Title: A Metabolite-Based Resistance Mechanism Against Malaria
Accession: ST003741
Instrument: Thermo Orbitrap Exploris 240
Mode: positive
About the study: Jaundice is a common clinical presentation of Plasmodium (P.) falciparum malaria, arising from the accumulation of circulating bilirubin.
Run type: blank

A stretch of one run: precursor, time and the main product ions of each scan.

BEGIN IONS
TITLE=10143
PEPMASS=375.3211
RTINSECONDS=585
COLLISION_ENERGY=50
113.014 100
82.771 95
77.765 94
END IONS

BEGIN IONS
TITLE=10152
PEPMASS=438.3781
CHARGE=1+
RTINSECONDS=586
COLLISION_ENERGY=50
114.016 100
71.656 93
89.060 93
65.945 90
306.396 83
END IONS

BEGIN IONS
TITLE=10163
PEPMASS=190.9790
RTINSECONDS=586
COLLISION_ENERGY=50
64.829 100
51.070 98
114.963 96
169.583 92
68.627 91
56.578 91
64.142 91
72.748 87
END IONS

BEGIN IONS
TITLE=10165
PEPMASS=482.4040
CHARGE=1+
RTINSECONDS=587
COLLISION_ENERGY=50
234.797 100
89.060 94
82.947 81
174.814 78
END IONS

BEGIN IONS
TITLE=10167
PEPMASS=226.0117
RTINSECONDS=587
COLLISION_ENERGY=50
104.355 100
94.205 91
99.330 89
166.660 87
77.156 82
END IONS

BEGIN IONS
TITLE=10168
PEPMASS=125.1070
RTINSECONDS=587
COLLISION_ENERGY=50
125.107 100
56.909 18
86.068 17
END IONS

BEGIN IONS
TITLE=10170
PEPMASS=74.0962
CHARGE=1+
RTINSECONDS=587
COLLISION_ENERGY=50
74.096 100
46.065 11
END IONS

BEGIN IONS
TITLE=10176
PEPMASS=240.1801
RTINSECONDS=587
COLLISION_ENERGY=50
111.624 100
144.757 89
203.724 72
109.616 67
END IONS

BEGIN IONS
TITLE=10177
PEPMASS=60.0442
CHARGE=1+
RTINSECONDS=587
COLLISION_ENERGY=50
60.044 100
43.018 35
42.034 2
END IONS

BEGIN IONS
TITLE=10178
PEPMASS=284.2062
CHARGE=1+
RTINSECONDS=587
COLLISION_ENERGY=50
57.164 100
188.385 98
195.259 98
END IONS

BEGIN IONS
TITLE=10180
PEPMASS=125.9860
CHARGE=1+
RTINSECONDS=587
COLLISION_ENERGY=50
42.208 100
44.652 98
88.519 96
62.258 90
51.203 89
73.785 86
END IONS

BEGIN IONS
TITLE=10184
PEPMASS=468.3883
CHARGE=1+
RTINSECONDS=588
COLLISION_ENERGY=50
193.355 100
89.284 96
71.318 96
451.899 95
251.705 94
70.879 92
52.082 89
END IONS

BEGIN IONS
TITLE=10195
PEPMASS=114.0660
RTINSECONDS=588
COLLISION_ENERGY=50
44.049 100
72.081 70
114.066 67
86.060 27
55.054 17
END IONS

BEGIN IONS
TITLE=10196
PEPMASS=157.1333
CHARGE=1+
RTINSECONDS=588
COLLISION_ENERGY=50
113.108 100
END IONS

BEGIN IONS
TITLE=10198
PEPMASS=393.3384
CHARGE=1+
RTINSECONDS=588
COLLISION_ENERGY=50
322.253 100
67.575 23
51.279 20
END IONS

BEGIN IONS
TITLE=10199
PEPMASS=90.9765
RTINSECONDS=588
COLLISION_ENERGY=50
42.191 100
47.037 97
53.674 92
END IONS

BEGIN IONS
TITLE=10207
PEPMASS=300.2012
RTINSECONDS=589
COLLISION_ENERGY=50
54.948 100
50.600 99
153.243 96
51.907 92
END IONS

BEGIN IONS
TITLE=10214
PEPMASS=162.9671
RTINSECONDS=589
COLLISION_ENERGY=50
139.482 100
90.566 96
67.066 85
END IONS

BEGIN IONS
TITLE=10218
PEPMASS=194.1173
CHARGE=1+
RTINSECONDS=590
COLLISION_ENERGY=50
135.044 100
194.117 54
107.049 27
58.065 19
144.832 6
END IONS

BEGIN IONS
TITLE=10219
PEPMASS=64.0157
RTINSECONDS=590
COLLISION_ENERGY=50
44.834 100
45.849 89
46.924 85
49.359 75
42.740 74
END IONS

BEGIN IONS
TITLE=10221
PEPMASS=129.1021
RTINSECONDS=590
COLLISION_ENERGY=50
129.102 100
112.099 62
END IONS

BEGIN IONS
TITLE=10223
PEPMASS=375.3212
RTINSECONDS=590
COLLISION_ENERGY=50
196.923 100
78.898 94
54.936 93
52.902 88
END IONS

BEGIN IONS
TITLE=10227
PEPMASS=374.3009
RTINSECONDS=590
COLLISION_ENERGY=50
80.934 100
145.890 90
85.044 87
342.859 86
END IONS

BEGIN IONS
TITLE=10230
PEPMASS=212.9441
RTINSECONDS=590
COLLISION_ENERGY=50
95.889 100
158.057 97
119.317 94
END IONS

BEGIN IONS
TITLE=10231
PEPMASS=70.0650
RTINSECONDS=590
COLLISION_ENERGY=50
70.065 100
END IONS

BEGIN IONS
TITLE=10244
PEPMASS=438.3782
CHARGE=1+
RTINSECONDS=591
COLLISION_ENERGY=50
70.449 100
101.735 89
96.804 83
END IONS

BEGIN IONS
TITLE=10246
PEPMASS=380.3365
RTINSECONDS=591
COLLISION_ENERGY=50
170.502 100
186.374 90
74.391 87
END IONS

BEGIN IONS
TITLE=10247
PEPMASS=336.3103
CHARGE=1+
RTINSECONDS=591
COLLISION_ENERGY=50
149.893 100
61.234 87
271.712 85
141.634 82
57.429 74
58.161 70
END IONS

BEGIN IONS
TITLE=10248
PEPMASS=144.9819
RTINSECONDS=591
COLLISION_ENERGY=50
62.929 100
121.967 87
58.065 73
144.982 46
END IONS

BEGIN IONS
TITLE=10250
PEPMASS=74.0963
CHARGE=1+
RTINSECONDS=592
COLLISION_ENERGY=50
74.096 100
46.065 11
END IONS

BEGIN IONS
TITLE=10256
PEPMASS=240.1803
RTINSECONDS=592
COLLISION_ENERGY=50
74.814 100
60.940 90
158.526 89
143.829 86
102.291 78
END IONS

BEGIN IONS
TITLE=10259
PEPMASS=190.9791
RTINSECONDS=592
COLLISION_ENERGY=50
58.435 100
47.066 96
79.050 94
44.613 92
END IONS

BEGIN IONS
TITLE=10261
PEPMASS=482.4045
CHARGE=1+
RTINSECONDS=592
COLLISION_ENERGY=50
89.060 100
140.920 97
210.852 95
150.910 92
END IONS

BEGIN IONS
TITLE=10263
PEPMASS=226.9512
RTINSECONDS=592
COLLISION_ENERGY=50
65.465 100
133.425 91
157.802 79
64.837 77
56.637 76
56.716 73
END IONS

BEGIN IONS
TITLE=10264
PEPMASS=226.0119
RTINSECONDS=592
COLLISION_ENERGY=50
60.736 100
94.545 92
184.000 83
65.559 76
END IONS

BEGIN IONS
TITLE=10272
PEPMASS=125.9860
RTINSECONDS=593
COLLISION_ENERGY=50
60.331 100
65.434 99
91.080 99
89.136 98
51.610 98
107.008 97
57.134 93
END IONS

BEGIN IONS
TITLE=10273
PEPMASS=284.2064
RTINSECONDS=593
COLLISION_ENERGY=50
193.145 100
96.136 90
144.914 82
END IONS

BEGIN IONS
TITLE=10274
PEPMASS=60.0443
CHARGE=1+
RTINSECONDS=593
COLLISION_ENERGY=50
60.044 100
43.018 39
42.034 2
END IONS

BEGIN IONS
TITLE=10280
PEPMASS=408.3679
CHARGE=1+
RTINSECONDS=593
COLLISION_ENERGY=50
61.165 100
231.932 94
74.374 93
END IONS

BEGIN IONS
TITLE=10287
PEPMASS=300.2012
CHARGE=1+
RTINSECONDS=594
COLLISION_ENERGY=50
233.428 100
86.641 100
191.330 95
78.911 92
50.318 92
71.470 91
79.656 90
144.006 86
END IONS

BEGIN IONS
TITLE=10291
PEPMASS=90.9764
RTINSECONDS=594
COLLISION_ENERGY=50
569.418 100
467.569 97
450.717 96
892.320 96
811.906 83
366.124 80
221.753 77
168.016 73
END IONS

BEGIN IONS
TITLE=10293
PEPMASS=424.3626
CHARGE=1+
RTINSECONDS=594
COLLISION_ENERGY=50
136.436 100
52.423 91
308.994 90
86.532 89
END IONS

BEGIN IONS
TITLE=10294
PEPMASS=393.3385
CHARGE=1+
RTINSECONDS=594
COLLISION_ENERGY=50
322.253 100
99.248 23
251.168 23
67.951 22
206.670 21
128.678 20
120.634 19
END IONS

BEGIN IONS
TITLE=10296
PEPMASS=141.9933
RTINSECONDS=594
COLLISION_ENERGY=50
118.967 100
123.669 62
74.992 58
71.798 57
END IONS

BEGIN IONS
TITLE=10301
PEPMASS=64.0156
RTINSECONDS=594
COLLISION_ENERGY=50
54.310 100
46.113 93
44.907 87
44.165 85
END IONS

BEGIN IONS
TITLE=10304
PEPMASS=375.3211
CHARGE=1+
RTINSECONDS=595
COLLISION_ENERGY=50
273.500 100
190.357 99
121.982 95
209.407 93
94.210 93
287.245 89
100.470 88
END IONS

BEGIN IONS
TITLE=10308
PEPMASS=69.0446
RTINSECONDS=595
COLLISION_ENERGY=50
69.045 100
60.577 11
60.858 10
58.130 10
65.013 10
END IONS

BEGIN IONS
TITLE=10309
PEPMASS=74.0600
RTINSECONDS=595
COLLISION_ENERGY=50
46.065 100
74.060 6
END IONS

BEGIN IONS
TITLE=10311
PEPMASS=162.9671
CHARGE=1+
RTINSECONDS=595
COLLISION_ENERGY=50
98.701 100
42.477 96
71.268 96
95.118 95
95.109 87
55.116 85
71.153 82
END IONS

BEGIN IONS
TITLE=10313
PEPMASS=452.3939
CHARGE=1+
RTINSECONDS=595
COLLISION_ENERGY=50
449.810 100
53.932 94
254.318 93
247.859 92
201.939 87
371.869 87
201.963 85
92.032 84
130.846 83
75.993 83
END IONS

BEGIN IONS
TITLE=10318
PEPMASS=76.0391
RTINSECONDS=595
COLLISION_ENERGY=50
76.039 100
50.867 64
50.791 62
57.910 49
54.359 46
62.202 46
END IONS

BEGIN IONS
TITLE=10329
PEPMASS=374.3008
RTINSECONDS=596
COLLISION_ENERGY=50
117.096 100
100.380 93
239.328 90
99.558 89
78.579 88
END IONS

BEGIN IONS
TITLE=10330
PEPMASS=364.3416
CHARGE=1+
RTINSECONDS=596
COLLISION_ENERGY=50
112.480 100
119.167 98
93.002 95
57.489 87
297.006 84
240.938 83
END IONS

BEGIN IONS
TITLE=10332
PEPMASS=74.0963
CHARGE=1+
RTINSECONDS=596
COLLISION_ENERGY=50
74.096 100
46.065 11
END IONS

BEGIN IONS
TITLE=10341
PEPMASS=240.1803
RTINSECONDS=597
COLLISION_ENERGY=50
61.268 100
210.530 91
135.319 87
53.630 87
66.219 78
94.206 77
END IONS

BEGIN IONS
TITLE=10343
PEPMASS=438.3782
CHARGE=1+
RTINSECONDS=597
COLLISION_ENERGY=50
67.989 100
84.063 97
103.089 93
281.189 81
END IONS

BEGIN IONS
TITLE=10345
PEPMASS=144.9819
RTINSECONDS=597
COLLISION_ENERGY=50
121.967 100
62.929 83
93.537 49
116.982 48
46.124 46
105.545 42
114.602 42
109.313 40
END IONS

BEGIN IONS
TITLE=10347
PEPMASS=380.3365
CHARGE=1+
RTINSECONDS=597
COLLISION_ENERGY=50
251.127 100
108.554 99
235.305 91
56.037 83
END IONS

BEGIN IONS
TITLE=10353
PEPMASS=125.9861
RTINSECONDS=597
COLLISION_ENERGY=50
59.902 100
94.163 95
69.005 90
END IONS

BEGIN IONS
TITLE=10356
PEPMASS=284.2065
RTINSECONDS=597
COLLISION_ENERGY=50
107.726 100
73.234 98
63.898 96
243.850 91
60.604 86
233.903 85
54.395 85
62.601 82
76.512 79
END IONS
